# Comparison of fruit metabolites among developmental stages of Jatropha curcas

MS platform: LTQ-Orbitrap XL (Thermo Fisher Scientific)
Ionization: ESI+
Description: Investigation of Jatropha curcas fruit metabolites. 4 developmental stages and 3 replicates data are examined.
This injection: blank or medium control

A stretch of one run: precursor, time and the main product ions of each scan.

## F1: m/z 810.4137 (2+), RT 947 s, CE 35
STRONG (>40%): 680.0913 736.5767. MEDIUM (10-40%): 666.0803 737.5200 788.0856 801.8298 1164.4801 1165.4611. WEAK (<10%): 681.0571 722.4406 723.1286 789.1268 793.1915 794.1407 994.4162 1065.4182 1066.4720 1166.4377 1221.5922 1222.5522.

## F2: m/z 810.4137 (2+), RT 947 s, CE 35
STRONG (>40%): 680.0562 736.3035 737.0320 801.7906. MEDIUM (10-40%): 666.5193 681.1055 722.6790 788.2057 1065.4331 1164.4602 1165.4954 1221.5438. WEAK (<10%): 665.8094 723.5389 738.0656 789.0849 793.1848 793.9668 802.4753 994.3790 1166.5007 1222.5029.

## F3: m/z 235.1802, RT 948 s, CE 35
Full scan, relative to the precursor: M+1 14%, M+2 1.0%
STRONG (>40%): 86.0598. MEDIUM (10-40%): 166.0684. WEAK (<10%): 87.0394 151.0714 221.0224.

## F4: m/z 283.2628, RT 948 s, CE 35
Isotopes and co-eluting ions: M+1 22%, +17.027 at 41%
STRONG (>40%): 247.1920 265.1755. MEDIUM (10-40%): 109.1394 121.0504 133.0761 135.1133 149.1152 177.1273. WEAK (<10%): 89.0600 93.0150 111.1348 123.0519 137.0853 151.1216 155.1326 165.2160 169.0879 191.1747 195.2120 239.1946 241.1334 267.0896.

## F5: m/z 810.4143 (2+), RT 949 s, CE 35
STRONG (>40%): 680.0562 736.5987. MEDIUM (10-40%): 666.1095 681.0422 722.6254 737.5263 788.1677 801.9091 1164.4393 1165.4719. WEAK (<10%): 723.5820 788.8989 793.6410 994.4505 1065.5042 1066.4941 1166.5170 1221.4323 1222.5094.

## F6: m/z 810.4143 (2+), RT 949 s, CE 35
STRONG (>40%): 680.0358 736.5790. MEDIUM (10-40%): 666.0910 681.0126 722.5468 737.4843 788.0687 802.0914 1164.5083 1165.4579. WEAK (<10%): 667.0861 723.4691 789.0515 793.1386 793.9351 801.3542 994.3659 1065.4055 1066.4453 1166.4395 1221.5367 1222.5634.

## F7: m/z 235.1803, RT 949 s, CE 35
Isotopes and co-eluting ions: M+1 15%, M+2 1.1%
STRONG (>40%): 86.0377. MEDIUM (10-40%): 166.0676. WEAK (<10%): 220.9978.

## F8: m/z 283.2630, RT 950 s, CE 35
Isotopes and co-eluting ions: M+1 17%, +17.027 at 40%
STRONG (>40%): 247.3111 265.1873. MEDIUM (10-40%): 95.0915 109.0726 121.0979 123.1566 133.0681 135.0862 149.1188 163.1693 177.0562 267.0356. WEAK (<10%): 97.1144 107.0902 111.0366 137.1282 151.1452 165.1353 169.0475 191.2298 195.1946 239.1390.

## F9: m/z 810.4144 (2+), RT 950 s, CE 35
STRONG (>40%): 680.0792 736.3201 737.1594. MEDIUM (10-40%): 666.1209 681.0625 722.9991 788.4342 793.1459 801.7222 1065.4600 1164.4336 1165.4385 1221.4625 1222.5039. WEAK (<10%): 722.3249 727.6902 787.8074 794.0954 802.4965 994.4431 1066.5603 1166.5500.

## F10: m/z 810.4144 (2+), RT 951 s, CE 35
STRONG (>40%): 680.0236 736.5959. MEDIUM (10-40%): 681.0518 722.5902 737.6019 788.1068 801.9282 1164.4377 1165.4573. WEAK (<10%): 665.7847 666.5515 727.7037 792.9608 793.7440 994.3814 1065.4143 1066.4595 1166.5947 1221.5956 1222.5483.

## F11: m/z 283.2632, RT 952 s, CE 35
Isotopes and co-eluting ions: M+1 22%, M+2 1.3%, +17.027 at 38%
STRONG (>40%): 247.2347 265.1693. MEDIUM (10-40%): 89.0840 109.0975 121.1461 133.1181 135.1647 149.1764 177.1499 267.0648. WEAK (<10%): 93.1141 97.0941 106.9698 137.1823 151.1522 155.1422 163.1861 169.0619 191.1834 225.1833 237.1095 241.0986.

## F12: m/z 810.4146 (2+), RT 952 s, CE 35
STRONG (>40%): 680.0528 736.3461 737.1513. MEDIUM (10-40%): 666.0437 681.1326 722.3414 723.1624 787.7868 788.7157 793.1055 801.7177 1065.4949 1164.4799 1165.5247 1221.5298. WEAK (<10%): 538.2569 666.8895 727.7496 994.4131 1066.5238 1166.5359 1222.4501.
